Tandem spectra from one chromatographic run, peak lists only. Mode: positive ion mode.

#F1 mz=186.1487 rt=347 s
| m/e | Intensity |
| ---: | ---: |
| 81.0699 | 695 |
| 91.0542 | 2417 |
| 93.0699 | 2273 |
| 95.0855 | 6230 |
| 109.1011 | 7681 |
| 112.1118 | 667 |
| 119.0855 | 4402 |
| 126.0546 | 691 |
| 126.0634 | 550 |
| 134.0961 | 1262 |
| 136.1121 | 555 |
| 137.0960 | 8096 |
| 154.1228 | 2871 |
| 186.1488 | 10000 |

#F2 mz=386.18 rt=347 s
| m/e | Intensity |
| ---: | ---: |
| 190.1588 | 5004 |
| 245.1168 | 2800 |
| 259.1320 | 2909 |
| 277.1431 | 2789 |
| 287.1274 | 3727 |
| 291.1224 | 3648 |
| 305.1375 | 5726 |
| 323.1481 | 5949 |
| 333.1322 | 4777 |
| 333.1695 | 4294 |
| 337.1272 | 2992 |
| 351.1432 | 10000 |
| 351.1807 | 4302 |
| 369.1530 | 4571 |

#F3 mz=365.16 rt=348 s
| m/e | Intensity |
| ---: | ---: |
| 107.0854 | 3306 |
| 135.0803 | 4934 |
| 157.1012 | 3887 |
| 173.0963 | 3401 |
| 241.1217 | 3345 |
| 255.1371 | 4087 |
| 273.1485 | 3257 |
| 287.1277 | 3557 |
| 301.1430 | 5186 |
| 319.1536 | 4775 |
| 329.1377 | 4404 |
| 329.1746 | 4297 |
| 347.1490 | 6353 |
| 365.1589 | 10000 |

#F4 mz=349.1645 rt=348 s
| m/e | Intensity |
| ---: | ---: |
| 145.1012 | 1998 |
| 157.1013 | 2032 |
| 161.0962 | 2009 |
| 225.1279 | 2119 |
| 229.1216 | 1945 |
| 243.1378 | 2361 |
| 257.1531 | 2617 |
| 271.1328 | 2563 |
| 285.1484 | 4309 |
| 303.1588 | 3066 |
| 313.1430 | 3633 |
| 317.1475 | 1902 |
| 331.1545 | 5376 |
| 349.1653 | 10000 |

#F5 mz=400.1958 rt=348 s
| m/e | Intensity |
| ---: | ---: |
| 259.1322 | 2343 |
| 273.1472 | 2756 |
| 287.1267 | 2438 |
| 291.1577 | 2451 |
| 301.1420 | 4566 |
| 305.1370 | 2964 |
| 319.1526 | 6138 |
| 329.1372 | 2854 |
| 337.1632 | 4107 |
| 347.1476 | 6555 |
| 347.1852 | 2335 |
| 351.1425 | 2451 |
| 365.1580 | 10000 |
| 383.1711 | 4302 |

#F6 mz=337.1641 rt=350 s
| m/e | Intensity |
| ---: | ---: |
| 107.0855 | 3142 |
| 171.1168 | 4060 |
| 185.0961 | 2935 |
| 213.1272 | 3467 |
| 217.1223 | 3452 |
| 231.1373 | 3938 |
| 245.1532 | 2944 |
| 259.1331 | 3887 |
| 273.1483 | 6548 |
| 277.1431 | 3203 |
| 291.1585 | 5063 |
| 301.1429 | 6860 |
| 319.1538 | 8618 |
| 337.1642 | 10000 |

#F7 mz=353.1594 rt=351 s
| m/e | Intensity |
| ---: | ---: |
| 119.0854 | 4941 |
| 157.1009 | 4246 |
| 173.0958 | 4937 |
| 187.1116 | 4663 |
| 229.1221 | 6069 |
| 243.1371 | 5586 |
| 247.1324 | 4744 |
| 271.1327 | 6387 |
| 275.1274 | 5488 |
| 289.1430 | 9619 |
| 307.1535 | 5400 |
| 317.1379 | 7080 |
| 335.1488 | 8906 |
| 353.1578 | 10000 |

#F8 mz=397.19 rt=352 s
| m/e | Intensity |
| ---: | ---: |
| 109.0648 | 6346 |
| 119.0854 | 6301 |
| 123.0804 | 6887 |
| 135.0804 | 6386 |
| 255.1378 | 5908 |
| 273.1462 | 6346 |
| 301.1428 | 7205 |
| 315.1587 | 9528 |
| 319.1538 | 6642 |
| 333.1692 | 6631 |
| 361.1648 | 9124 |
| 362.1668 | 10000 |
| 379.1787 | 7752 |
| 379.2586 | 8048 |

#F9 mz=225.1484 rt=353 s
| m/e | Intensity |
| ---: | ---: |
| 85.0284 | 10000 |
| 107.0854 | 1394 |
| 119.0854 | 812 |
| 121.1011 | 1239 |
| 123.0804 | 1102 |
| 123.1167 | 6279 |
| 125.0960 | 831 |
| 137.0960 | 861 |
| 149.0959 | 1091 |
| 151.0753 | 1667 |
| 165.0909 | 1934 |
| 179.1064 | 1003 |
| 207.1378 | 9336 |
| 225.1481 | 2964 |

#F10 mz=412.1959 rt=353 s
| m/e | Intensity |
| ---: | ---: |
| 271.1324 | 1978 |
| 285.1482 | 3091 |
| 299.1273 | 2120 |
| 303.1586 | 2527 |
| 313.1426 | 3511 |
| 317.1380 | 2947 |
| 331.1533 | 6387 |
| 341.1380 | 2004 |
| 345.1333 | 2002 |
| 349.1642 | 4297 |
| 359.1484 | 6187 |
| 359.1863 | 1962 |
| 377.1586 | 10000 |
| 395.1707 | 6089 |

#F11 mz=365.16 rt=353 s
| m/e | Intensity |
| ---: | ---: |
| 107.0854 | 2991 |
| 135.0802 | 3643 |
| 241.1212 | 2839 |
| 255.1378 | 3633 |
| 259.1317 | 2903 |
| 283.1326 | 3262 |
| 287.1279 | 2866 |
| 301.1431 | 4648 |
| 319.1534 | 3557 |
| 329.1378 | 3354 |
| 329.1745 | 3264 |
| 347.1488 | 5981 |
| 347.1854 | 3176 |
| 365.1584 | 10000 |

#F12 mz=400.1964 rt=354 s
| m/e | Intensity |
| ---: | ---: |
| 273.1477 | 2712 |
| 287.1268 | 3426 |
| 291.1584 | 2407 |
| 301.1427 | 5228 |
| 305.1376 | 3894 |
| 319.1534 | 7077 |
| 329.1373 | 3506 |
| 333.1325 | 2627 |
| 337.1643 | 3413 |
| 347.1483 | 7179 |
| 347.1854 | 2622 |
| 351.1436 | 3066 |
| 365.1588 | 10000 |
| 383.1709 | 4173 |

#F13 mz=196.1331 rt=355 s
| m/e | Intensity |
| ---: | ---: |
| 105.0699 | 300 |
| 107.0854 | 257 |
| 113.9636 | 283 |
| 122.0965 | 251 |
| 133.0650 | 245 |
| 136.0751 | 279 |
| 150.0910 | 1130 |
| 150.1274 | 356 |
| 152.1068 | 211 |
| 164.0704 | 1396 |
| 178.1225 | 10000 |
| 196.1330 | 8770 |

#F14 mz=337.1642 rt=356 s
| m/e | Intensity |
| ---: | ---: |
| 109.0648 | 3464 |
| 161.0959 | 3503 |
| 171.1167 | 3748 |
| 185.1320 | 3455 |
| 187.1114 | 3403 |
| 213.1273 | 3589 |
| 231.1373 | 4189 |
| 255.1375 | 4106 |
| 259.1327 | 4207 |
| 273.1483 | 7603 |
| 291.1589 | 4529 |
| 301.1427 | 5962 |
| 319.1537 | 9688 |
| 337.1649 | 10000 |

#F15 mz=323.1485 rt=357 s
| m/e | Intensity |
| ---: | ---: |
| 109.0648 | 2944 |
| 171.1167 | 3054 |
| 199.1115 | 2598 |
| 203.1068 | 2866 |
| 217.1221 | 3867 |
| 231.1372 | 3345 |
| 245.1174 | 2837 |
| 259.1323 | 4790 |
| 277.1437 | 3462 |
| 287.1274 | 3367 |
| 287.1637 | 3262 |
| 305.1379 | 6152 |
| 305.1742 | 3833 |
| 323.1482 | 10000 |

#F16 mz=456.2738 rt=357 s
| m/e | Intensity |
| ---: | ---: |
| 110.0963 | 582 |
| 189.0909 | 558 |
| 248.2003 | 478 |
| 257.1764 | 507 |
| 258.1848 | 4407 |
| 274.1796 | 2380 |
| 375.1831 | 435 |
| 402.2421 | 1221 |
| 403.1773 | 679 |
| 420.2526 | 2957 |
| 421.1432 | 454 |
| 421.1914 | 973 |
| 438.2633 | 10000 |
| 456.2719 | 9907 |

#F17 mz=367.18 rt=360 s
| m/e | Intensity |
| ---: | ---: |
| 107.0855 | 4874 |
| 119.0854 | 4406 |
| 157.1010 | 4416 |
| 187.1116 | 4767 |
| 203.1061 | 4580 |
| 215.1064 | 4491 |
| 243.1379 | 5787 |
| 271.1324 | 5134 |
| 285.1480 | 6488 |
| 289.1431 | 5161 |
| 303.1588 | 10000 |
| 331.1536 | 7848 |
| 349.1649 | 8822 |
| 350.1663 | 4775 |

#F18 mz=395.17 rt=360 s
| m/e | Intensity |
| ---: | ---: |
| 161.0963 | 3308 |
| 173.0958 | 3604 |
| 229.1220 | 4299 |
| 243.1373 | 3450 |
| 271.1326 | 3713 |
| 285.1482 | 4180 |
| 299.1271 | 3584 |
| 313.1426 | 5288 |
| 317.1382 | 3745 |
| 331.1540 | 5894 |
| 349.1650 | 3730 |
| 359.1480 | 5210 |
| 377.1573 | 6489 |
| 395.1683 | 10000 |

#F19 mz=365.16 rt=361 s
| m/e | Intensity |
| ---: | ---: |
| 135.0802 | 3029 |
| 157.1009 | 2461 |
| 171.1165 | 2479 |
| 241.1222 | 3099 |
| 255.1380 | 2729 |
| 283.1324 | 2713 |
| 287.1278 | 2398 |
| 301.1433 | 4565 |
| 319.1540 | 3179 |
| 329.1377 | 3603 |
| 329.1747 | 3479 |
| 347.1487 | 4920 |
| 347.1853 | 2804 |
| 365.1578 | 10000 |

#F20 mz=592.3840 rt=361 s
| m/e | Intensity |
| ---: | ---: |
| 122.0963 | 1181 |
| 140.1069 | 9570 |
| 574.3737 | 1096 |
| 592.3844 | 10000 |

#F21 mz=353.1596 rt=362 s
| m/e | Intensity |
| ---: | ---: |
| 109.0647 | 3599 |
| 145.1012 | 3345 |
| 173.0959 | 3621 |
| 187.1113 | 3894 |
| 215.1069 | 3733 |
| 229.1222 | 4424 |
| 243.1373 | 4529 |
| 257.1169 | 4058 |
| 275.1273 | 4587 |
| 289.1429 | 6558 |
| 307.1537 | 4424 |
| 317.1379 | 4697 |
| 335.1481 | 6768 |
| 353.1580 | 10000 |

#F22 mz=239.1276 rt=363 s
| m/e | Intensity |
| ---: | ---: |
| 85.0285 | 4736 |
| 107.0854 | 4248 |
| 119.0855 | 4155 |
| 125.0960 | 5396 |
| 133.1010 | 4417 |
| 137.0960 | 6348 |
| 139.0753 | 3840 |
| 161.0960 | 6338 |
| 179.0705 | 4585 |
| 179.1065 | 9355 |
| 193.1223 | 7212 |
| 203.1067 | 4214 |
| 221.1170 | 10000 |
| 239.1268 | 9727 |

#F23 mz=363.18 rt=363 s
| m/e | Intensity |
| ---: | ---: |
| 107.0854 | 2522 |
| 117.0545 | 3066 |
| 157.1010 | 2568 |
| 171.1168 | 2527 |
| 281.1532 | 2634 |
| 285.1482 | 2791 |
| 299.1639 | 4744 |
| 315.0636 | 3074 |
| 317.1748 | 2737 |
| 327.1594 | 4041 |
| 331.1273 | 7036 |
| 345.1329 | 3403 |
| 345.1699 | 5981 |
| 363.1803 | 10000 |

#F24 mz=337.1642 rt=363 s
| m/e | Intensity |
| ---: | ---: |
| 171.1165 | 3035 |
| 173.0959 | 3020 |
| 185.1325 | 3069 |
| 187.1115 | 3079 |
| 217.1225 | 3276 |
| 231.1370 | 3652 |
| 245.1528 | 3149 |
| 255.1376 | 3198 |
| 259.1326 | 3860 |
| 273.1482 | 7183 |
| 291.1585 | 5029 |
| 301.1429 | 4419 |
| 319.1536 | 8682 |
| 337.1641 | 10000 |

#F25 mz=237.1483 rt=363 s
| m/e | Intensity |
| ---: | ---: |
| 109.0647 | 556 |
| 121.0647 | 693 |
| 131.0854 | 584 |
| 135.0803 | 732 |
| 137.0597 | 674 |
| 149.0960 | 519 |
| 159.1167 | 2969 |
| 163.0752 | 1083 |
| 177.0909 | 618 |
| 177.1272 | 1005 |
| 181.0858 | 1470 |
| 191.1063 | 535 |
| 219.1376 | 1221 |
| 237.1483 | 10000 |

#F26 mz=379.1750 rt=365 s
| m/e | Intensity |
| ---: | ---: |
| 133.1009 | 2318 |
| 135.0803 | 2615 |
| 173.0959 | 2399 |
| 227.1067 | 2423 |
| 241.1222 | 2969 |
| 255.1382 | 2698 |
| 269.1531 | 2632 |
| 297.1480 | 3113 |
| 301.1433 | 3040 |
| 315.1587 | 5298 |
| 333.1699 | 2952 |
| 343.1534 | 3918 |
| 361.1655 | 6582 |
| 379.1754 | 10000 |

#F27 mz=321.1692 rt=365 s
| m/e | Intensity |
| ---: | ---: |
| 145.1011 | 2644 |
| 171.1169 | 2458 |
| 173.0957 | 2479 |
| 201.1270 | 2479 |
| 215.1072 | 2426 |
| 215.1426 | 2859 |
| 243.1379 | 2698 |
| 257.1531 | 3882 |
| 261.1471 | 2612 |
| 275.1637 | 3079 |
| 285.1485 | 3171 |
| 303.1231 | 2988 |
| 303.1589 | 6802 |
| 321.1694 | 10000 |

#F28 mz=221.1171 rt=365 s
| m/e | Intensity |
| ---: | ---: |
| 105.0699 | 1558 |
| 119.0854 | 2190 |
| 121.0646 | 1390 |
| 133.1010 | 2708 |
| 137.0960 | 2184 |
| 147.0803 | 1918 |
| 147.1168 | 1641 |
| 161.0960 | 4800 |
| 163.0753 | 2109 |
| 175.1115 | 3721 |
| 179.1066 | 2264 |
| 193.1221 | 1851 |
| 203.1057 | 3164 |
| 221.1163 | 10000 |

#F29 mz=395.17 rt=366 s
| m/e | Intensity |
| ---: | ---: |
| 101.0595 | 3159 |
| 107.0855 | 3083 |
| 109.0647 | 3088 |
| 118.0860 | 3113 |
| 145.1010 | 2981 |
| 271.1327 | 4526 |
| 285.1479 | 3005 |
| 297.1842 | 3462 |
| 299.1277 | 3113 |
| 313.1422 | 4282 |
| 331.1537 | 5820 |
| 359.1481 | 5083 |
| 377.1568 | 5132 |
| 395.1644 | 10000 |

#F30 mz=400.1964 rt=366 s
| m/e | Intensity |
| ---: | ---: |
| 204.1745 | 3398 |
| 259.1322 | 2757 |
| 273.1476 | 2782 |
| 287.1267 | 3071 |
| 301.1418 | 3616 |
| 305.1368 | 3169 |
| 319.1526 | 5291 |
| 323.1479 | 2316 |
| 333.1322 | 3212 |
| 337.1633 | 3935 |
| 347.1479 | 6027 |
| 351.1427 | 2660 |
| 365.1579 | 10000 |
| 383.1711 | 4872 |

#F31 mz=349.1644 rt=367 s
| m/e | Intensity |
| ---: | ---: |
| 145.1009 | 2103 |
| 157.1011 | 2278 |
| 171.1168 | 2307 |
| 229.1215 | 2583 |
| 239.1433 | 2083 |
| 243.1372 | 2622 |
| 257.1536 | 2812 |
| 271.1328 | 2448 |
| 285.1484 | 4231 |
| 303.1587 | 3574 |
| 313.1427 | 2812 |
| 331.1539 | 5425 |
| 331.1903 | 2786 |
| 349.1643 | 10000 |

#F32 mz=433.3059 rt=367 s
| m/e | Intensity |
| ---: | ---: |
| 83.0493 | 7356 |
| 93.0698 | 7200 |
| 105.0698 | 6916 |
| 107.0854 | 6819 |
| 109.0646 | 8639 |
| 119.0854 | 8850 |
| 121.1009 | 8671 |
| 135.0804 | 6989 |
| 159.0803 | 6558 |
| 164.1065 | 10000 |
| 369.1672 | 8029 |
| 397.1636 | 6778 |
| 415.1707 | 8850 |
| 415.2963 | 8621 |

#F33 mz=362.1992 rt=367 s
| m/e | Intensity |
| ---: | ---: |
| 100.0392 | 695 |
| 110.0600 | 1323 |
| 118.0498 | 864 |
| 128.0705 | 491 |
| 192.0687 | 707 |
| 202.1222 | 254 |
| 210.0796 | 413 |
| 238.1807 | 207 |
| 262.1800 | 219 |
| 280.1903 | 1141 |
| 298.2007 | 10000 |
| 344.1882 | 684 |
| 362.1983 | 1583 |

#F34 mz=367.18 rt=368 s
| m/e | Intensity |
| ---: | ---: |
| 119.0855 | 5259 |
| 133.1010 | 4326 |
| 145.1013 | 4614 |
| 187.1120 | 4744 |
| 229.1216 | 4727 |
| 243.1379 | 5576 |
| 257.1533 | 4333 |
| 271.1329 | 4634 |
| 285.1481 | 5645 |
| 289.1428 | 5278 |
| 303.1588 | 7759 |
| 331.1536 | 8564 |
| 349.1649 | 10000 |
| 350.1633 | 5068 |

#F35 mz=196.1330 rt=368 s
| m/e | Intensity |
| ---: | ---: |
| 105.0698 | 251 |
| 107.0855 | 224 |
| 122.0964 | 219 |
| 133.0646 | 225 |
| 150.0912 | 1110 |
| 150.1275 | 302 |
| 152.1069 | 213 |
| 178.1225 | 10000 |
| 196.1330 | 7573 |

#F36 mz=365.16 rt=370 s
| m/e | Intensity |
| ---: | ---: |
| 107.0855 | 3103 |
| 119.0854 | 3643 |
| 135.0803 | 3433 |
| 171.1165 | 3333 |
| 255.1378 | 3691 |
| 273.1483 | 3008 |
| 287.1276 | 3274 |
| 301.1431 | 4539 |
| 319.1534 | 4043 |
| 329.1376 | 3694 |
| 329.1744 | 3340 |
| 347.1487 | 5391 |
| 347.1852 | 3604 |
| 365.1577 | 10000 |

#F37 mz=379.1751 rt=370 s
| m/e | Intensity |
| ---: | ---: |
| 107.0856 | 2230 |
| 119.0857 | 2247 |
| 145.1012 | 2184 |
| 173.0961 | 2191 |
| 255.1374 | 3152 |
| 269.1536 | 2396 |
| 273.1482 | 2454 |
| 297.1480 | 2505 |
| 301.1431 | 3472 |
| 315.1585 | 4661 |
| 333.1699 | 3142 |
| 343.1537 | 4460 |
| 361.1648 | 5342 |
| 379.1742 | 10000 |

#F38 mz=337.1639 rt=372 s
| m/e | Intensity |
| ---: | ---: |
| 171.1166 | 3193 |
| 173.0958 | 3047 |
| 217.1222 | 2803 |
| 227.1426 | 2815 |
| 231.1375 | 3970 |
| 245.1533 | 3484 |
| 255.1376 | 3474 |
| 259.1324 | 3953 |
| 273.1483 | 5938 |
| 291.1584 | 3948 |
| 301.1427 | 4685 |
| 305.1470 | 4609 |
| 319.1534 | 8271 |
| 337.1646 | 10000 |

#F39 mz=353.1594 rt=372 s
| m/e | Intensity |
| ---: | ---: |
| 105.0698 | 4075 |
| 119.0856 | 4302 |
| 175.1116 | 4231 |
| 187.1116 | 4509 |
| 229.1219 | 4290 |
| 243.1375 | 5190 |
| 247.1328 | 4150 |
| 271.1323 | 3982 |
| 275.1277 | 5449 |
| 289.1429 | 6685 |
| 307.1534 | 4441 |
| 317.1379 | 5649 |
| 335.1483 | 7510 |
| 353.1573 | 10000 |

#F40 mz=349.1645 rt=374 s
| m/e | Intensity |
| ---: | ---: |
| 107.0855 | 2253 |
| 171.1169 | 2280 |
| 197.1323 | 2256 |
| 229.1217 | 2783 |
| 243.1374 | 2996 |
| 257.1527 | 3228 |
| 271.1326 | 2639 |
| 285.1484 | 4785 |
| 303.1587 | 4771 |
| 313.1432 | 2712 |
| 313.1790 | 2394 |
| 331.1540 | 7134 |
| 331.1909 | 2700 |
| 349.1638 | 10000 |

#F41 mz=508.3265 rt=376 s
| m/e | Intensity |
| ---: | ---: |
| 81.0336 | 174 |
| 81.0700 | 223 |
| 82.0652 | 157 |
| 91.0541 | 178 |
| 93.0699 | 418 |
| 109.0647 | 177 |
| 110.0964 | 6431 |
| 150.1276 | 156 |
| 416.3155 | 512 |
| 434.3261 | 1149 |
| 454.2949 | 217 |
| 472.3055 | 1625 |
| 490.3160 | 5815 |
| 508.3270 | 10000 |

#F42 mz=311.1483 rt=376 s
| m/e | Intensity |
| ---: | ---: |
| 83.0492 | 1637 |
| 121.0647 | 4639 |
| 173.0960 | 1954 |
| 187.1116 | 2703 |
| 191.1066 | 1965 |
| 205.1223 | 4800 |
| 215.1065 | 2632 |
| 233.1173 | 8462 |
| 247.1325 | 2275 |
| 261.1117 | 1780 |
| 265.1430 | 10000 |
| 279.1205 | 1429 |
| 293.1368 | 1633 |
| 311.1465 | 3281 |

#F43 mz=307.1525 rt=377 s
| m/e | Intensity |
| ---: | ---: |
| 159.1168 | 754 |
| 173.0961 | 670 |
| 177.0891 | 776 |
| 187.1116 | 876 |
| 201.1271 | 817 |
| 215.1062 | 643 |
| 229.1218 | 715 |
| 243.1375 | 889 |
| 261.1483 | 952 |
| 271.1316 | 659 |
| 271.1678 | 778 |
| 289.1422 | 1349 |
| 289.1783 | 984 |
| 307.1505 | 10000 |

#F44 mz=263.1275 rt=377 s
| m/e | Intensity |
| ---: | ---: |
| 105.0698 | 2720 |
| 121.0648 | 2820 |
| 133.0647 | 1885 |
| 135.0804 | 2854 |
| 151.0753 | 6265 |
| 171.1168 | 1774 |
| 175.1115 | 2947 |
| 189.1271 | 3105 |
| 199.1114 | 1873 |
| 203.1060 | 1840 |
| 217.1223 | 10000 |
| 235.1325 | 2708 |
| 245.1161 | 2046 |
| 263.1279 | 5146 |

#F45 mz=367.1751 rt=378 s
| m/e | Intensity |
| ---: | ---: |
| 107.0855 | 5166 |
| 109.0648 | 4746 |
| 119.0856 | 4670 |
| 173.0961 | 5303 |
| 229.1214 | 4749 |
| 243.1378 | 5684 |
| 271.1329 | 5093 |
| 285.1481 | 7036 |
| 289.1432 | 5542 |
| 303.1588 | 9341 |
| 321.1702 | 5532 |
| 331.1539 | 8203 |
| 349.1654 | 9419 |
| 367.1740 | 10000 |

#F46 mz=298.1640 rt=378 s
| m/e | Intensity |
| ---: | ---: |
| 81.0700 | 636 |
| 121.0646 | 504 |
| 135.0803 | 645 |
| 151.0753 | 1192 |
| 179.0703 | 358 |
| 189.1272 | 513 |
| 193.1224 | 391 |
| 203.1065 | 320 |
| 217.1224 | 2959 |
| 221.1167 | 313 |
| 235.1327 | 1650 |
| 263.1274 | 4495 |
| 266.1389 | 435 |
| 281.1379 | 10000 |

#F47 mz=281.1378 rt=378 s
| m/e | Intensity |
| ---: | ---: |
| 119.0854 | 3855 |
| 133.1010 | 2837 |
| 135.0803 | 3010 |
| 157.1009 | 2817 |
| 161.0961 | 3586 |
| 175.1115 | 4617 |
| 189.1271 | 2893 |
| 203.1064 | 5103 |
| 217.1220 | 7227 |
| 221.1161 | 4233 |
| 235.1321 | 5312 |
| 249.1111 | 3198 |
| 263.1275 | 6714 |
| 281.1378 | 10000 |

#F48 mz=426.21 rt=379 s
| m/e | Intensity |
| ---: | ---: |
| 93.0698 | 392 |
| 119.0856 | 464 |
| 131.0853 | 407 |
| 215.1282 | 543 |
| 299.1640 | 410 |
| 313.1434 | 469 |
| 327.1589 | 750 |
| 331.1541 | 567 |
| 345.1698 | 948 |
| 363.1812 | 630 |
| 373.1647 | 1036 |
| 391.1765 | 1725 |
| 408.2301 | 10000 |
| 409.1922 | 562 |

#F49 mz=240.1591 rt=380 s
| m/e | Intensity |
| ---: | ---: |
| 83.0493 | 1492 |
| 93.0698 | 893 |
| 111.0804 | 1643 |
| 121.0647 | 895 |
| 123.0803 | 1174 |
| 139.0753 | 2598 |
| 149.0597 | 1936 |
| 167.0705 | 927 |
| 177.1274 | 1702 |
| 205.1223 | 3958 |
| 208.0983 | 856 |
| 208.1331 | 5586 |
| 223.1329 | 10000 |
| 240.1578 | 2494 |

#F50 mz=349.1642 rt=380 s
| m/e | Intensity |
| ---: | ---: |
| 119.0854 | 2588 |
| 145.1012 | 2546 |
| 157.1015 | 3096 |
| 225.1268 | 2617 |
| 243.1376 | 3586 |
| 257.1527 | 2815 |
| 271.1329 | 2568 |
| 285.1483 | 5366 |
| 303.1585 | 4478 |
| 313.1426 | 4087 |
| 313.1793 | 2644 |
| 331.1535 | 6582 |
| 331.1910 | 3228 |
| 349.1641 | 10000 |

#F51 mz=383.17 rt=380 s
| m/e | Intensity |
| ---: | ---: |
| 107.0854 | 9699 |
| 109.0648 | 9058 |
| 119.0854 | 8521 |
| 133.1012 | 8984 |
| 145.1015 | 9670 |
| 273.1494 | 8762 |
| 287.1282 | 9625 |
| 301.1803 | 9694 |
| 319.1550 | 9315 |
| 347.1496 | 10000 |
| 347.1823 | 8752 |
| 348.1527 | 8511 |
| 365.1550 | 9896 |
| 366.1598 | 9606 |

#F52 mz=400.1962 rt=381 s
| m/e | Intensity |
| ---: | ---: |
| 136.1121 | 3560 |
| 190.1589 | 10000 |
| 259.1326 | 3000 |
| 287.1272 | 3331 |
| 301.1427 | 4480 |
| 305.1374 | 4128 |
| 319.1532 | 6278 |
| 333.1325 | 4598 |
| 337.1638 | 4929 |
| 347.1481 | 6089 |
| 347.1853 | 3790 |
| 351.1432 | 4495 |
| 365.1589 | 9060 |
| 383.1696 | 4584 |

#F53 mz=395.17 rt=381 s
| m/e | Intensity |
| ---: | ---: |
| 93.0699 | 6013 |
| 123.0804 | 6725 |
| 173.0961 | 6755 |
| 229.1219 | 7496 |
| 243.1384 | 6341 |
| 271.1332 | 7824 |
| 285.1482 | 8659 |
| 299.1274 | 6200 |
| 313.1425 | 7250 |
| 317.1386 | 7034 |
| 331.1535 | 10000 |
| 349.1623 | 6133 |
| 359.1464 | 7586 |
| 377.1552 | 9687 |

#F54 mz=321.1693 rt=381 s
| m/e | Intensity |
| ---: | ---: |
| 145.1012 | 3047 |
| 157.1010 | 2500 |
| 171.1167 | 2454 |
| 173.0960 | 2437 |
| 187.1117 | 2408 |
| 215.1429 | 2296 |
| 243.1375 | 3103 |
| 257.1536 | 3972 |
| 261.1474 | 3418 |
| 275.1635 | 3301 |
| 285.1481 | 3584 |
| 303.1246 | 2690 |
| 303.1587 | 7490 |
| 321.1689 | 10000 |

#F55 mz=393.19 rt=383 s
| m/e | Intensity |
| ---: | ---: |
| 107.0854 | 3405 |
| 109.0646 | 4545 |
| 119.0854 | 3733 |
| 123.0804 | 3141 |
| 269.1512 | 3006 |
| 283.1684 | 2917 |
| 311.1631 | 3566 |
| 315.1587 | 4011 |
| 329.1385 | 2912 |
| 329.1747 | 4715 |
| 357.1695 | 3939 |
| 375.1410 | 3123 |
| 375.1803 | 7111 |
| 393.1901 | 10000 |

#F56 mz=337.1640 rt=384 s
| m/e | Intensity |
| ---: | ---: |
| 157.1011 | 3203 |
| 171.1166 | 3733 |
| 173.0959 | 3545 |
| 203.1065 | 3484 |
| 213.1272 | 3459 |
| 231.1382 | 3958 |
| 245.1531 | 3481 |
| 255.1375 | 3589 |
| 259.1321 | 4766 |
| 273.1480 | 6167 |
| 291.1585 | 4663 |
| 301.1427 | 5215 |
| 319.1540 | 7969 |
| 337.1640 | 10000 |

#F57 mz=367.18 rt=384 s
| m/e | Intensity |
| ---: | ---: |
| 133.1009 | 5027 |
| 135.0802 | 5054 |
| 145.1010 | 5280 |
| 159.1167 | 4922 |
| 171.1166 | 5181 |
| 229.1226 | 5760 |
| 243.1371 | 6062 |
| 271.1323 | 5377 |
| 285.1478 | 6846 |
| 289.1427 | 6550 |
| 303.1582 | 8661 |
| 321.1696 | 4940 |
| 331.1536 | 7238 |
| 349.1620 | 10000 |

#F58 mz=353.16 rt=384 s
| m/e | Intensity |
| ---: | ---: |
| 107.0853 | 5673 |
| 159.1169 | 5089 |
| 173.0959 | 6067 |
| 229.1225 | 6985 |
| 233.1170 | 5201 |
| 271.1317 | 5071 |
| 275.1277 | 6528 |
| 289.1435 | 7717 |
| 307.1536 | 5851 |
| 317.1378 | 5569 |
| 317.1748 | 5714 |
| 335.1489 | 9554 |
| 335.1859 | 5472 |
| 353.1576 | 10000 |

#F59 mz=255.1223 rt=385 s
| m/e | Intensity |
| ---: | ---: |
| 107.0853 | 587 |
| 121.0646 | 801 |
| 121.1011 | 529 |
| 135.0802 | 4304 |
| 149.0960 | 791 |
| 163.0752 | 1074 |
| 163.1115 | 545 |
| 177.0909 | 1102 |
| 181.0857 | 6343 |
| 195.1013 | 10000 |
| 209.1167 | 1243 |
| 223.0967 | 534 |
| 237.1117 | 539 |
| 255.1202 | 609 |

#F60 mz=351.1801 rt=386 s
| m/e | Intensity |
| ---: | ---: |
| 145.1010 | 4128 |
| 149.0961 | 6937 |
| 151.0388 | 5744 |
| 163.1118 | 4123 |
| 165.0909 | 4218 |
| 209.1169 | 4749 |
| 269.1532 | 4131 |
| 273.1471 | 4485 |
| 287.1638 | 6523 |
| 305.1740 | 4215 |
| 315.1583 | 7575 |
| 333.1325 | 4221 |
| 333.1692 | 7368 |
| 351.1795 | 10000 |

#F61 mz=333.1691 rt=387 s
| m/e | Intensity |
| ---: | ---: |
| 145.1013 | 1841 |
| 149.0959 | 1884 |
| 157.1011 | 1722 |
| 187.1111 | 1809 |
| 227.1438 | 1760 |
| 241.1575 | 1741 |
| 255.1369 | 1779 |
| 269.1533 | 3413 |
| 287.1635 | 3640 |
| 297.1482 | 2462 |
| 301.1156 | 2023 |
| 315.1224 | 1949 |
| 315.1586 | 5625 |
| 333.1690 | 10000 |

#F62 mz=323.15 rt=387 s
| m/e | Intensity |
| ---: | ---: |
| 157.1009 | 3298 |
| 159.1166 | 3240 |
| 199.1114 | 3213 |
| 203.1060 | 3806 |
| 217.1222 | 4668 |
| 231.1371 | 3748 |
| 245.1164 | 4280 |
| 259.1327 | 4788 |
| 263.1262 | 3208 |
| 277.1429 | 4297 |
| 287.1635 | 4124 |
| 305.1373 | 6445 |
| 305.1738 | 7188 |
| 323.1466 | 10000 |

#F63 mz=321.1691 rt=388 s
| m/e | Intensity |
| ---: | ---: |
| 107.0853 | 2583 |
| 145.1010 | 2710 |
| 157.1010 | 2646 |
| 159.1166 | 2673 |
| 171.1167 | 2778 |
| 187.1115 | 2859 |
| 243.1373 | 3799 |
| 257.1532 | 4812 |
| 261.1469 | 3279 |
| 275.1640 | 4182 |
| 285.1482 | 4497 |
| 303.1223 | 2883 |
| 303.1585 | 7305 |
| 321.1693 | 10000 |

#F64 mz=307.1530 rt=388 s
| m/e | Intensity |
| ---: | ---: |
| 81.0699 | 3698 |
| 95.0854 | 3578 |
| 109.1011 | 5696 |
| 151.0752 | 3417 |
| 159.1168 | 3144 |
| 201.1272 | 4003 |
| 229.1217 | 3337 |
| 243.1376 | 5550 |
| 247.1308 | 3112 |
| 261.1476 | 4827 |
| 271.1679 | 3158 |
| 289.1425 | 5647 |
| 289.1788 | 4753 |
| 307.1521 | 10000 |

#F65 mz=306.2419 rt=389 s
| m/e | Intensity |
| ---: | ---: |
| 81.0699 | 850 |
| 95.0854 | 1344 |
| 102.0549 | 686 |
| 107.0854 | 733 |
| 109.1011 | 1304 |
| 121.1010 | 521 |
| 123.1166 | 627 |
| 135.1166 | 461 |
| 163.1479 | 1545 |
| 170.1173 | 725 |
| 181.1584 | 462 |
| 246.2213 | 479 |
| 264.2318 | 536 |
| 306.2418 | 10000 |

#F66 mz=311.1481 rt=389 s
| m/e | Intensity |
| ---: | ---: |
| 83.0491 | 1545 |
| 97.0647 | 1395 |
| 159.1166 | 1176 |
| 173.0958 | 1508 |
| 187.1114 | 2593 |
| 191.1064 | 1816 |
| 205.1221 | 4856 |
| 215.1065 | 2174 |
| 233.1169 | 9009 |
| 247.1322 | 1268 |
| 251.1270 | 1445 |
| 265.1428 | 10000 |
| 293.1378 | 1204 |
| 311.1466 | 2524 |

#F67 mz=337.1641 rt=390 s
| m/e | Intensity |
| ---: | ---: |
| 119.0853 | 2139 |
| 145.1007 | 2308 |
| 157.1009 | 2024 |
| 171.1166 | 2268 |
| 217.1220 | 2148 |
| 231.1378 | 2257 |
| 245.1527 | 2637 |
| 255.1376 | 2491 |
| 259.1328 | 2524 |
| 273.1480 | 4082 |
| 291.1584 | 2622 |
| 301.1425 | 3955 |
| 319.1531 | 5977 |
| 337.1642 | 10000 |

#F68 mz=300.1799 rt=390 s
| m/e | Intensity |
| ---: | ---: |
| 95.0854 | 750 |
| 97.0647 | 1285 |
| 107.0854 | 619 |
| 113.0595 | 635 |
| 113.0959 | 2744 |
| 155.1065 | 10000 |
| 181.0858 | 1521 |
| 181.1216 | 578 |
| 205.1222 | 549 |
| 207.1013 | 710 |
| 223.1327 | 2386 |
| 225.1119 | 1505 |
| 265.1429 | 2625 |
| 283.1533 | 6460 |

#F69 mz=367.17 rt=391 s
| m/e | Intensity |
| ---: | ---: |
| 107.0853 | 4807 |
| 187.1113 | 5098 |
| 229.1222 | 5405 |
| 243.1373 | 5229 |
| 257.1527 | 4868 |
| 261.1478 | 4792 |
| 271.1323 | 4949 |
| 285.1479 | 6387 |
| 289.1426 | 6138 |
| 303.1585 | 7319 |
| 321.1692 | 5957 |
| 331.1531 | 7061 |
| 349.1642 | 9546 |
| 367.1730 | 10000 |

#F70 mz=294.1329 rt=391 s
| m/e | Intensity |
| ---: | ---: |
| 94.0650 | 1901 |
| 122.0599 | 10000 |
| 124.0758 | 566 |
| 136.0755 | 1962 |
| 164.0704 | 1887 |
| 192.1015 | 3418 |
| 206.1171 | 943 |
| 210.1119 | 591 |
| 230.1170 | 1245 |
| 232.1330 | 1133 |
| 248.1276 | 1783 |
| 266.1381 | 2045 |
| 277.1426 | 929 |
| 294.1335 | 1936 |

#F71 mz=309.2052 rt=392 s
| m/e | Intensity |
| ---: | ---: |
| 93.0698 | 1582 |
| 95.0854 | 2534 |
| 97.0647 | 2366 |
| 111.0803 | 10000 |
| 113.0959 | 3040 |
| 119.0854 | 1616 |
| 135.1167 | 1365 |
| 137.0959 | 3289 |
| 139.0753 | 1542 |
| 155.1065 | 8149 |
| 273.1843 | 1521 |
| 291.1585 | 1470 |
| 291.1948 | 4763 |
| 309.2050 | 5522 |

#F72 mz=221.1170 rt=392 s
| m/e | Intensity |
| ---: | ---: |
| 83.0492 | 1320 |
| 85.0284 | 3608 |
| 105.0699 | 510 |
| 119.0854 | 607 |
| 133.1010 | 947 |
| 137.0960 | 2301 |
| 161.0600 | 494 |
| 161.0960 | 10000 |
| 163.0752 | 1522 |
| 165.0545 | 4971 |
| 175.1116 | 982 |
| 179.1062 | 563 |
| 203.1064 | 5146 |
| 221.1167 | 2832 |

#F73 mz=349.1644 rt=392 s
| m/e | Intensity |
| ---: | ---: |
| 157.1012 | 2172 |
| 173.0960 | 2235 |
| 229.1219 | 2385 |
| 243.1371 | 2795 |
| 257.1535 | 2362 |
| 271.1328 | 2408 |
| 285.1483 | 4683 |
| 289.1441 | 2115 |
| 303.1586 | 4014 |
| 313.1424 | 2615 |
| 313.1793 | 2292 |
| 331.1535 | 6118 |
| 331.1899 | 3181 |
| 349.1633 | 10000 |

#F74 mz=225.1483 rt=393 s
| m/e | Intensity |
| ---: | ---: |
| 95.0854 | 296 |
| 105.0697 | 385 |
| 107.0854 | 346 |
| 109.1011 | 315 |
| 119.0854 | 382 |
| 121.1010 | 10000 |
| 123.0802 | 346 |
| 123.1166 | 258 |
| 149.0959 | 762 |
| 161.1323 | 1210 |
| 165.0909 | 291 |
| 179.1428 | 818 |
| 207.1377 | 3374 |
| 225.1481 | 1600 |

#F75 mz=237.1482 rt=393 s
| m/e | Intensity |
| ---: | ---: |
| 121.0647 | 556 |
| 131.0854 | 645 |
| 135.0803 | 721 |
| 137.0596 | 520 |
| 149.0959 | 544 |
| 159.1167 | 2458 |
| 163.0389 | 518 |
| 163.0752 | 1048 |
| 177.0909 | 695 |
| 177.1271 | 944 |
| 181.0857 | 1318 |
| 191.1063 | 522 |
| 219.1376 | 1158 |
| 237.1482 | 10000 |

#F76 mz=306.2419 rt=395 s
| m/e | Intensity |
| ---: | ---: |
| 81.0699 | 724 |
| 95.0854 | 1293 |
| 102.0548 | 700 |
| 107.0854 | 693 |
| 109.1011 | 1219 |
| 121.1010 | 518 |
| 123.1166 | 623 |
| 135.1166 | 464 |
| 163.1479 | 1508 |
| 170.1173 | 751 |
| 181.1585 | 411 |
| 246.2212 | 467 |
| 264.2316 | 585 |
| 306.2419 | 10000 |

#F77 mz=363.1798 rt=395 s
| m/e | Intensity |
| ---: | ---: |
| 109.0647 | 2058 |
| 119.0854 | 2339 |
| 157.1013 | 2397 |
| 243.1379 | 2025 |
| 271.1685 | 2131 |
| 273.0862 | 2480 |
| 285.1480 | 2202 |
| 299.1635 | 3992 |
| 303.1587 | 2090 |
| 317.1747 | 2517 |
| 320.1361 | 2690 |
| 327.1583 | 2759 |
| 345.1696 | 4885 |
| 363.1800 | 10000 |

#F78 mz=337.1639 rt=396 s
| m/e | Intensity |
| ---: | ---: |
| 107.0854 | 3906 |
| 119.0855 | 3750 |
| 145.1012 | 3955 |
| 171.1166 | 3987 |
| 217.1220 | 3623 |
| 231.1373 | 4897 |
| 245.1534 | 4507 |
| 259.1320 | 4851 |
| 261.1241 | 4502 |
| 273.1479 | 6201 |
| 291.1585 | 4919 |
| 301.1426 | 4949 |
| 319.1537 | 10000 |
| 337.1630 | 9956 |

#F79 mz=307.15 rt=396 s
| m/e | Intensity |
| ---: | ---: |
| 95.0855 | 3206 |
| 109.1011 | 3977 |
| 145.1010 | 3019 |
| 151.0752 | 3945 |
| 173.0960 | 3531 |
| 187.1113 | 3235 |
| 189.1272 | 2769 |
| 229.1223 | 3031 |
| 231.1376 | 2672 |
| 243.1376 | 2941 |
| 261.1477 | 3346 |
| 289.1431 | 4597 |
| 289.1790 | 4302 |
| 307.1526 | 10000 |

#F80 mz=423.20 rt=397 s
| m/e | Intensity |
| ---: | ---: |
| 95.0492 | 1823 |
| 95.0855 | 1793 |
| 107.0854 | 2090 |
| 109.0646 | 1953 |
| 119.0854 | 2578 |
| 121.0649 | 1957 |
| 123.0801 | 1841 |
| 161.0960 | 2015 |
| 203.1057 | 1791 |
| 341.1753 | 1912 |
| 359.1874 | 2004 |
| 387.1795 | 2365 |
| 405.1927 | 2773 |
| 423.2036 | 10000 |

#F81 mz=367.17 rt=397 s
| m/e | Intensity |
| ---: | ---: |
| 145.1012 | 4443 |
| 171.1165 | 4443 |
| 173.0956 | 4741 |
| 229.1215 | 6768 |
| 243.1375 | 4900 |
| 257.1535 | 5127 |
| 285.1481 | 4968 |
| 289.1424 | 4973 |
| 303.1588 | 7998 |
| 321.1690 | 5190 |
| 331.1529 | 7290 |
| 349.1643 | 9771 |
| 350.1659 | 4780 |
| 367.1736 | 10000 |

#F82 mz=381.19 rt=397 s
| m/e | Intensity |
| ---: | ---: |
| 107.0856 | 4902 |
| 119.0853 | 5806 |
| 121.1010 | 5039 |
| 133.1010 | 5508 |
| 147.0803 | 5098 |
| 165.0911 | 5176 |
| 187.1115 | 5117 |
| 215.1064 | 5674 |
| 299.1635 | 6904 |
| 303.1587 | 6646 |
| 317.1744 | 7300 |
| 345.1690 | 8604 |
| 363.1817 | 9019 |
| 381.1899 | 10000 |

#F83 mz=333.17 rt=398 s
| m/e | Intensity |
| ---: | ---: |
| 107.0854 | 1896 |
| 119.0855 | 1931 |
| 157.1011 | 2712 |
| 171.1166 | 1979 |
| 185.1320 | 1876 |
| 199.1115 | 1840 |
| 227.1422 | 1829 |
| 255.1376 | 1868 |
| 269.1532 | 3450 |
| 273.1485 | 2244 |
| 287.1639 | 3394 |
| 297.1476 | 2776 |
| 315.1584 | 4612 |
| 333.1689 | 10000 |

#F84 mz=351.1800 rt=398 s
| m/e | Intensity |
| ---: | ---: |
| 107.0854 | 3560 |
| 119.0853 | 3843 |
| 123.0803 | 3220 |
| 145.1010 | 3584 |
| 157.1007 | 3750 |
| 159.1168 | 4058 |
| 213.1273 | 3418 |
| 255.1372 | 3320 |
| 259.1324 | 3679 |
| 273.1484 | 4429 |
| 287.1639 | 6348 |
| 315.1582 | 5845 |
| 333.1694 | 9419 |
| 351.1793 | 10000 |

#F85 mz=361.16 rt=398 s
| m/e | Intensity |
| ---: | ---: |
| 107.0853 | 1538 |
| 135.0802 | 1359 |
| 161.0963 | 1370 |
| 173.0956 | 1456 |
| 200.0706 | 1826 |
| 255.1382 | 1696 |
| 269.1534 | 1931 |
| 283.1324 | 1714 |
| 297.1484 | 2452 |
| 315.1584 | 2539 |
| 325.1427 | 1979 |
| 343.1534 | 3843 |
| 343.1915 | 1808 |
| 361.1634 | 10000 |

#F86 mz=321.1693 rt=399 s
| m/e | Intensity |
| ---: | ---: |
| 145.1011 | 2120 |
| 150.0549 | 2032 |
| 159.1166 | 2249 |
| 173.0961 | 2056 |
| 187.1115 | 2000 |
| 215.1432 | 1981 |
| 243.1367 | 2312 |
| 257.1536 | 3423 |
| 261.1483 | 2639 |
| 275.1639 | 3003 |
| 285.1479 | 2896 |
| 289.1529 | 2859 |
| 303.1586 | 5850 |
| 321.1692 | 10000 |

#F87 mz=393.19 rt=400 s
| m/e | Intensity |
| ---: | ---: |
| 107.0854 | 3118 |
| 109.0647 | 2415 |
| 133.1009 | 2542 |
| 241.1222 | 2495 |
| 255.1380 | 2668 |
| 269.1537 | 2739 |
| 297.1480 | 2561 |
| 311.1631 | 2688 |
| 315.1581 | 3572 |
| 329.1747 | 4175 |
| 357.1694 | 3513 |
| 375.1347 | 2598 |
| 375.1824 | 4934 |
| 393.1890 | 10000 |

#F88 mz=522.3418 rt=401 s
| m/e | Intensity |
| ---: | ---: |
| 81.0700 | 414 |
| 91.0541 | 294 |
| 93.0698 | 573 |
| 95.0491 | 315 |
| 105.0699 | 294 |
| 107.0855 | 374 |
| 109.0649 | 485 |
| 110.0963 | 5962 |
| 119.0858 | 321 |
| 121.0647 | 306 |
| 448.3443 | 751 |
| 486.3221 | 1089 |
| 504.3313 | 3774 |
| 522.3436 | 10000 |

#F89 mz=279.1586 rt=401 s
| m/e | Intensity |
| ---: | ---: |
| 145.1011 | 1057 |
| 153.0546 | 1934 |
| 159.1165 | 1038 |
| 173.0962 | 1234 |
| 173.1323 | 1093 |
| 187.1110 | 1151 |
| 201.1272 | 1033 |
| 219.1013 | 1218 |
| 219.1377 | 1461 |
| 233.1159 | 1111 |
| 233.1528 | 1177 |
| 237.1483 | 1703 |
| 261.1483 | 2273 |
| 279.1583 | 10000 |

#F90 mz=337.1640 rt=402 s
| m/e | Intensity |
| ---: | ---: |
| 107.0854 | 3042 |
| 119.0854 | 3191 |
| 171.1167 | 3328 |
| 213.1274 | 2769 |
| 231.1377 | 3784 |
| 245.1526 | 2903 |
| 255.1380 | 2744 |
| 259.1327 | 3625 |
| 273.1483 | 4734 |
| 277.1432 | 2634 |
| 291.1586 | 3564 |
| 301.1429 | 4282 |
| 319.1543 | 6553 |
| 337.1629 | 10000 |

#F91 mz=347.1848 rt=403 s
| m/e | Intensity |
| ---: | ---: |
| 173.1322 | 3127 |
| 199.1113 | 2542 |
| 201.1274 | 3948 |
| 229.1218 | 3040 |
| 241.1581 | 2581 |
| 269.1534 | 3965 |
| 283.1685 | 4351 |
| 287.1635 | 2959 |
| 301.1426 | 2522 |
| 301.1790 | 3083 |
| 311.1636 | 4355 |
| 329.1384 | 2419 |
| 329.1742 | 6890 |
| 347.1846 | 10000 |
